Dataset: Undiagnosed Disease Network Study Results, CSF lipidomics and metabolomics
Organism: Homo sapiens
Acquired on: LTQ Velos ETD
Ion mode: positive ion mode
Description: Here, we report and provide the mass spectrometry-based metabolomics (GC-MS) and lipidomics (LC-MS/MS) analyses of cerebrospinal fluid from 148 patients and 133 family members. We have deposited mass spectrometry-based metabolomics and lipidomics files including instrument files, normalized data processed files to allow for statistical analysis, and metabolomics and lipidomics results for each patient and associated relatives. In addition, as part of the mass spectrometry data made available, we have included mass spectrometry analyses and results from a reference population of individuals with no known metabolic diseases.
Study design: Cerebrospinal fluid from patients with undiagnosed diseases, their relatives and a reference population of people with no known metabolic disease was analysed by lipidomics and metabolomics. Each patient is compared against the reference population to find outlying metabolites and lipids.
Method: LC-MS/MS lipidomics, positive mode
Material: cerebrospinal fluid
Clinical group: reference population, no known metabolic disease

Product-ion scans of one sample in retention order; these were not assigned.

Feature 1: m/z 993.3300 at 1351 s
(385.1108, 7.10) (410.1989, 6.57) (612.3124, 7.50) (668.5370, 4.94) (795.6810, 11.23) (796.9911, 10.16) (804.5182, 7.17) (808.8069, 5.68) (822.6127, 6.60) (823.9611, 7.00) (857.9753, 6.33) (889.0142, 10.86) (907.5131, 27.17) (908.5168, 14.32) (918.4697, 5.11) (919.3900, 9.20) (933.0797, 9.99) (933.6960, 9.27) (934.6461, 11.52) (935.5269, 22.30) (950.8671, 5.10) (957.7311, 5.68) (958.7972, 5.69) (962.8072, 5.78) (974.4943, 17.65) (975.6995, 100.00) (976.6958, 42.53) (984.5425, 5.20)

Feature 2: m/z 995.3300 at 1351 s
(405.9596, 28.50) (415.3954, 26.27) (427.4094, 30.18) (548.0343, 45.11) (605.5652, 30.10) (724.7271, 49.49) (742.5833, 40.66) (827.8388, 42.57) (836.9072, 55.32) (843.3759, 52.31) (854.8036, 33.37) (863.7404, 29.59) (867.7786, 52.03) (881.4135, 43.04) (893.7491, 45.43) (896.4897, 34.38) (909.8157, 71.42) (910.5822, 50.63) (921.9988, 27.19) (933.7109, 32.49) (935.7088, 85.54) (937.0897, 100.00) (937.8455, 92.81) (951.5287, 82.80) (960.0502, 64.70) (977.0501, 61.92) (977.9488, 71.07) (978.6432, 95.47)

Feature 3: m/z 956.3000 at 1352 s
(237.0739, 5.26) (238.0515, 3.21) (239.0183, 3.36) (906.4419, 16.75) (907.2726, 100.00)

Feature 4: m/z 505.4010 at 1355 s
(253.0699, 3.18) (273.1342, 2.84) (281.1982, 3.19) (299.1517, 3.18) (336.3510, 5.08) (377.1067, 2.85) (379.2641, 5.05) (380.2361, 3.29) (387.1966, 4.18) (388.2157, 3.00) (414.7318, 3.52) (420.0545, 2.85) (421.0033, 9.66) (428.3072, 3.00) (431.2494, 3.59) (445.1129, 17.43) (446.0960, 3.59) (447.2511, 8.44) (461.3832, 4.34) (467.9441, 3.07) (469.4851, 11.68) (470.3199, 2.71) (471.1719, 3.55) (484.1546, 4.79) (487.3560, 45.53) (488.3655, 14.92) (497.0841, 95.12) (505.3950, 100.00)

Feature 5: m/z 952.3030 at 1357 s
(237.0542, 13.17) (311.0818, 2.37) (607.2156, 3.08) (681.2229, 5.28) (902.6686, 19.57) (903.2833, 100.00)

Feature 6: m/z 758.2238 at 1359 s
(147.0662, 19.51) (149.0455, 53.56) (167.0559, 5.62) (207.0334, 9.25) (209.0130, 2.14) (221.0852, 47.19) (223.0644, 3.35) (225.0438, 26.07) (239.0961, 11.76) (266.9999, 7.49) (281.0523, 100.00) (285.0108, 11.44) (295.1043, 2.79) (299.0628, 60.45) (324.9875, 2.63) (326.9669, 13.15) (341.0191, 72.75) (344.9777, 15.01) (355.0713, 44.63) (359.0301, 44.29) (400.9859, 4.83) (415.0385, 54.49) (429.0904, 15.54) (460.9525, 2.64) (475.0051, 6.52) (503.1086, 4.63)

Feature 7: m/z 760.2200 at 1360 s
(147.0662, 31.40) (149.0454, 79.74) (184.0740, 40.01) (207.0328, 13.48) (221.0851, 60.21) (222.0857, 13.99) (223.0809, 11.34) (225.0439, 29.08) (239.0962, 12.40) (281.0522, 100.00) (282.0527, 42.07) (283.0492, 39.60) (285.0112, 12.00) (299.0625, 56.49) (300.0629, 24.12) (301.0602, 26.71) (341.0188, 61.08) (342.0192, 35.79) (343.0169, 39.16) (355.0707, 36.77) (356.0717, 18.99) (357.0690, 25.93) (359.0294, 34.72) (360.0294, 21.84) (361.0274, 23.57) (415.0377, 34.25) (416.0385, 24.40) (417.0362, 39.79)

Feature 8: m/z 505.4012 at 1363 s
(235.2577, 3.27) (252.9693, 2.79) (265.2421, 2.58) (277.0669, 3.19) (280.9553, 6.42) (282.0070, 3.56) (283.0626, 8.61) (317.7232, 3.25) (329.3567, 3.38) (361.1506, 3.13) (389.2688, 3.82) (405.1528, 2.84) (407.3974, 3.72) (417.1196, 2.75) (420.1544, 2.90) (445.2154, 6.18) (446.3157, 6.53) (447.2053, 20.47) (459.0898, 3.24) (461.2362, 7.74) (462.7681, 4.00) (464.2557, 3.12) (469.3970, 11.10) (483.2508, 3.00) (487.3753, 46.34) (488.2300, 15.41) (497.0053, 100.00) (497.8563, 4.14)

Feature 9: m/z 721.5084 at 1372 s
(373.1974, 1.38) (385.4114, 1.37) (387.1555, 2.34) (401.3618, 1.48) (423.1937, 1.40) (465.5157, 2.22) (479.6942, 1.52) (563.4436, 1.60) (591.3307, 1.92) (595.4204, 1.54) (603.4288, 1.64) (619.8039, 1.67) (625.7884, 1.38) (632.7343, 2.01) (636.1329, 2.71) (647.3174, 2.91) (661.4962, 9.60) (662.3676, 1.48) (663.3367, 7.76) (675.4774, 1.83) (685.5882, 3.61) (686.4504, 1.95) (691.5358, 2.25) (702.9370, 4.12) (703.6373, 10.00) (704.5447, 7.56) (710.6448, 1.76) (721.4985, 100.00)

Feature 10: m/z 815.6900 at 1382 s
(184.0437, 100.00) (185.0529, 29.74) (186.0359, 7.59) (796.8568, 2.70) (797.7676, 30.76)

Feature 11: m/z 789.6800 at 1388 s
(184.0145, 100.00) (184.9949, 25.22) (186.0215, 9.17) (733.2334, 2.02) (771.6127, 27.83)

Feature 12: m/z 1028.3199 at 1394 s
(163.0610, 4.18) (207.0697, 4.08) (223.0647, 6.32) (237.0803, 100.00) (238.0809, 23.28) (239.0768, 14.48) (311.0995, 5.35)

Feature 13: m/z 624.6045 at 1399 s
(287.2925, 16.79) (297.1225, 17.44) (322.2607, 8.81) (338.1718, 8.34) (353.2621, 9.08) (358.2821, 14.68) (383.4175, 8.73) (391.4424, 9.01) (395.1887, 8.51) (406.3458, 9.60) (475.1909, 8.41) (510.5306, 15.60) (534.4881, 12.78) (535.3926, 14.03) (537.3155, 10.99) (539.7650, 31.89) (550.8082, 14.09) (562.3856, 9.01) (564.4135, 48.36) (566.7349, 44.17) (568.3413, 51.07) (578.4189, 14.40) (584.4700, 8.26) (588.5250, 25.19) (596.8674, 13.53) (606.5540, 100.00) (607.5322, 32.65) (616.0812, 55.90)

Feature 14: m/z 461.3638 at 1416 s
(83.1062, 10.22) (85.1147, 37.96) (99.1055, 43.70) (113.1100, 10.02) (141.1351, 82.86) (149.0910, 9.28) (155.1292, 68.70) (167.1312, 2.13) (289.1333, 100.00) (303.1059, 91.11) (307.1498, 38.06) (321.2157, 28.71) (401.1283, 5.42) (403.1693, 4.40) (443.3484, 11.77) (444.2775, 3.10) (452.8328, 7.03)

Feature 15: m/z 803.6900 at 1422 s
(184.0235, 100.00) (185.0310, 23.27) (186.1205, 6.52) (357.1860, 2.78) (743.6194, 4.10) (745.4922, 2.46) (785.6473, 25.39)

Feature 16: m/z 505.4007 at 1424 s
(253.0941, 18.62) (277.2209, 6.59) (281.2259, 5.37) (307.1501, 6.13) (320.2849, 8.87) (335.1826, 6.73) (343.2032, 4.92) (359.1621, 5.73) (389.3448, 7.26) (391.3287, 5.06) (407.4633, 8.78) (421.3260, 5.84) (429.3187, 6.10) (445.2351, 25.97) (446.4240, 9.86) (447.3503, 21.31) (448.4355, 6.29) (459.3643, 4.84) (461.3647, 4.98) (463.4133, 9.33) (464.9378, 9.61) (469.4323, 14.68) (470.2928, 7.94) (486.4585, 4.92) (487.4760, 56.87) (488.3843, 19.70) (496.8569, 100.00) (497.5619, 44.65)

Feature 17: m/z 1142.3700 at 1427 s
(365.2206, 15.18) (549.4650, 35.70) (574.6017, 15.65) (650.6049, 24.86) (796.7684, 59.77) (797.5751, 15.63) (812.8033, 20.33) (831.9678, 22.71) (834.5049, 33.29) (845.5939, 29.79) (857.9488, 14.50) (858.6250, 27.95) (940.9518, 15.84) (956.8928, 23.91) (977.5684, 18.11) (1014.7062, 38.71) (1029.7908, 36.75) (1044.2225, 16.42) (1057.3113, 100.00) (1076.8854, 15.94) (1082.7532, 30.26) (1086.8842, 28.58) (1092.8987, 41.14) (1099.0470, 20.09) (1102.9293, 27.93) (1104.1476, 19.22) (1123.8501, 22.59) (1124.7716, 55.97)

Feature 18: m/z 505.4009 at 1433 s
(109.0379, 3.30) (252.8731, 7.85) (281.0820, 6.82) (285.0133, 4.20) (357.3094, 3.78) (375.1226, 3.70) (386.3750, 3.29) (388.1542, 3.89) (389.0198, 5.06) (417.0807, 2.98) (419.2726, 3.71) (421.1880, 7.90) (433.2962, 4.08) (445.1004, 9.67) (446.3226, 6.07) (447.2865, 17.33) (448.3051, 7.33) (459.2905, 6.42) (460.8497, 3.77) (461.8172, 5.81) (463.4473, 5.12) (469.5448, 6.69) (470.2925, 4.41) (487.3367, 36.34) (488.3243, 20.17) (497.0196, 100.00) (497.9121, 8.48) (499.3117, 3.73)

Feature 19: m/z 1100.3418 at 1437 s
(653.6110, 2.85) (755.6083, 5.92) (756.5552, 9.66) (789.5378, 2.14) (816.7371, 3.06) (828.7826, 4.17) (985.4064, 2.57) (987.5566, 2.10) (989.0565, 2.20) (1016.2766, 4.26) (1026.0648, 2.82) (1038.6782, 2.08) (1042.0367, 5.36) (1043.3925, 2.21) (1051.2551, 10.79) (1052.3508, 100.00) (1057.7987, 2.94) (1065.6511, 3.86) (1075.0555, 3.41) (1075.8898, 4.99) (1083.0944, 5.40) (1083.8217, 4.86) (1084.8036, 2.03) (1093.5233, 2.41) (1095.3900, 2.20)

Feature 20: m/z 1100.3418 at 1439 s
(237.0098, 5.75) (283.2096, 3.76) (365.8438, 3.67) (465.3715, 13.25) (755.5174, 50.22) (756.5253, 4.62) (759.2798, 3.80) (784.5872, 3.85) (791.5831, 4.29) (792.5999, 4.37) (814.5245, 3.52) (821.7957, 3.86) (919.0994, 3.58) (957.3020, 5.73) (1012.4514, 4.68) (1015.3787, 11.33) (1037.3506, 3.71) (1039.9364, 11.00) (1040.9313, 20.07) (1041.8934, 4.62) (1051.2026, 100.00) (1057.3602, 4.02) (1060.3900, 7.64) (1064.1398, 3.74) (1074.8722, 10.79) (1077.9310, 3.89) (1081.7954, 8.82) (1082.7972, 32.41)

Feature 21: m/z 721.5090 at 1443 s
(335.3134, 14.13) (336.3365, 8.62) (363.2741, 6.44) (364.3717, 5.66) (380.3004, 6.91) (381.2869, 14.46) (395.1961, 7.52) (408.3731, 7.05) (409.3322, 10.16) (465.4300, 6.04) (579.6294, 59.58) (581.6807, 14.35) (594.3848, 7.10) (620.5406, 5.79) (636.4551, 51.13) (661.5366, 56.35) (662.5618, 20.12) (663.5131, 16.67) (665.5339, 5.86) (677.7529, 5.80) (678.5676, 16.78) (685.5870, 10.93) (703.4550, 100.00) (704.5255, 24.02) (711.7839, 9.24)

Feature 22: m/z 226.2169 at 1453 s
(86.0931, 100.00) (100.0900, 81.10) (123.0520, 23.16) (141.1663, 48.71) (142.0158, 2.05) (150.1561, 15.38) (154.1692, 4.60) (155.1699, 5.26) (166.1501, 90.23) (167.2006, 61.13) (168.1636, 23.11) (180.2186, 4.51) (184.1117, 8.47) (184.9941, 2.86) (208.1086, 41.55) (209.2602, 6.52) (226.2189, 81.59)

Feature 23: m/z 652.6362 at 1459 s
(237.1740, 5.69) (271.0073, 4.79) (284.0086, 6.34) (297.3246, 31.82) (309.2478, 7.81) (311.3855, 31.04) (353.3360, 9.58) (358.1729, 5.03) (369.1102, 6.68) (385.3837, 7.33) (401.4728, 4.91) (412.4051, 8.13) (441.0060, 9.21) (459.1104, 4.44) (487.1099, 4.43) (547.2953, 4.93) (551.2797, 5.09) (568.0840, 4.78) (570.5029, 5.90) (592.4309, 11.28) (594.2568, 14.29) (595.1000, 10.78) (595.7864, 10.63) (608.5560, 5.79) (616.7855, 6.67) (617.7628, 6.15) (634.5019, 44.76) (635.4261, 100.00)

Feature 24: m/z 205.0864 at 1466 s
(177.0884, 15.55) (205.0868, 100.00)

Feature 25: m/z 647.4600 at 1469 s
(147.1177, 1.07) (189.1649, 1.10) (291.1160, 0.91) (347.1791, 5.20) (348.1821, 0.74) (385.2311, 1.81) (403.2416, 1.50) (441.2941, 14.90) (442.2973, 3.13) (591.3999, 3.57) (592.4029, 1.19) (647.4617, 100.00)

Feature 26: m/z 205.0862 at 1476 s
(156.0750, 10.52) (205.0868, 100.00)

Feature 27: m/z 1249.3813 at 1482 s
(149.0447, 3.97) (163.0615, 5.99) (207.0698, 7.16) (223.0645, 10.89) (225.0432, 4.29) (237.0802, 100.00) (238.0806, 18.74) (239.0766, 10.21) (299.0607, 2.96) (311.0987, 4.71)

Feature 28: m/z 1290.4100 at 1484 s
(375.1911, 16.83) (584.5222, 23.81) (726.5763, 84.63) (859.1306, 31.57) (885.7776, 25.21) (903.2258, 21.83) (908.2235, 22.33) (977.3285, 33.48) (989.5515, 100.00) (1087.8612, 48.78) (1106.0991, 26.48) (1123.7010, 76.11) (1198.5441, 16.73) (1204.9954, 18.09) (1205.7161, 54.09) (1208.3881, 71.51) (1210.7233, 67.11) (1226.1412, 48.46) (1232.1473, 83.50) (1234.0072, 34.90) (1238.0785, 61.87) (1240.0751, 19.29) (1241.9374, 60.50) (1242.8062, 40.28) (1247.2946, 27.12) (1254.5061, 25.21) (1271.8074, 33.50) (1272.8320, 47.09)

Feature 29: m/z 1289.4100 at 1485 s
(624.4506, 19.68) (785.5345, 19.39) (867.4517, 16.07) (898.4397, 23.59) (971.3574, 21.92) (1001.2534, 20.29) (1041.6996, 18.45) (1119.6348, 25.82) (1145.2393, 27.11) (1165.9762, 29.86) (1171.0706, 37.31) (1173.7517, 31.99) (1183.0106, 28.18) (1187.8683, 16.22) (1204.3450, 100.00) (1205.0485, 31.62) (1224.5369, 22.69) (1228.6331, 37.28) (1230.3202, 17.07) (1232.1598, 18.69) (1235.9182, 23.23) (1236.8707, 48.44) (1237.8439, 24.49) (1239.1995, 43.03) (1241.7678, 25.95) (1242.5432, 23.67) (1270.9587, 86.73) (1271.9097, 66.87)

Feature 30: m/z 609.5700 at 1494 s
(137.3954, 17.25) (151.4714, 10.18) (249.5393, 23.75) (250.5629, 19.50) (267.4898, 100.00) (268.4781, 84.42)
